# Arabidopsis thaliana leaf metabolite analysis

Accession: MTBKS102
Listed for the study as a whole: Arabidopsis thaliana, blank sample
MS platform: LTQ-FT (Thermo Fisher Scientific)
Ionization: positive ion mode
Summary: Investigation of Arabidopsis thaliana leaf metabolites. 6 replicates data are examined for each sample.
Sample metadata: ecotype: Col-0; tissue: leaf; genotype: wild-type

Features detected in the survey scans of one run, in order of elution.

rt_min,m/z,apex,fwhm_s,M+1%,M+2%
49.27,843.486,1.6e5,14,52,-
49.27,309.999,9.8e4,6,-,-
49.28,235.181,1.6e5,4,18,-
49.33,861.497,5.2e4,11,-,-
49.37,1235.558,4.5e4,27,-,-
49.43,629.273,3.0e5,48,40,10
49.43,308.001,8.9e4,5,-,-
49.45,608.295,1.7e5,45,-,-
49.49,607.291,4.1e5,50,-,-
49.51,830.474,6.0e4,13,-,-
49.55,829.471,1.3e5,10,-,-
49.57,857.466,3.3e5,10,46,13
49.57,309.999,9.5e4,6,-,-
49.58,852.510,5.1e4,12,-,-
49.60,235.181,1.9e5,8,13,-
49.61,309.998,1.4e5,16,-,-
49.66,1215.565,1.1e5,60,85,36
49.70,235.181,2.0e5,14,-,-
49.90,309.998,1.3e5,5,-,-
49.93,308.001,1.1e5,5,-,-
49.96,235.181,1.9e5,9,19,-
49.99,235.181,1.8e5,4,-,-
50.05,378.036,6.8e4,7,-,-
50.11,309.999,7.3e4,5,-,-
50.19,235.181,2.3e5,18,-,-
50.22,889.492,4.3e4,13,54,-
50.25,308.001,1.6e5,12,14,91
50.34,309.998,1.6e5,6,16,-
50.34,308.001,1.4e5,7,16,-
50.34,829.471,9.5e4,13,63,-
50.35,810.916,7.3e4,66,-,-
50.41,309.998,1.3e5,5,-,-
50.43,235.181,2.1e5,5,-,-
50.46,235.181,1.7e5,5,-,-
50.46,309.998,1.4e5,7,-,-
50.56,235.181,1.8e5,5,-,-
50.64,829.471,7.7e4,14,-,-
50.66,235.181,2.0e5,7,-,-
50.75,917.487,6.8e4,10,53,-
50.75,1118.723,5.0e4,84,-,-
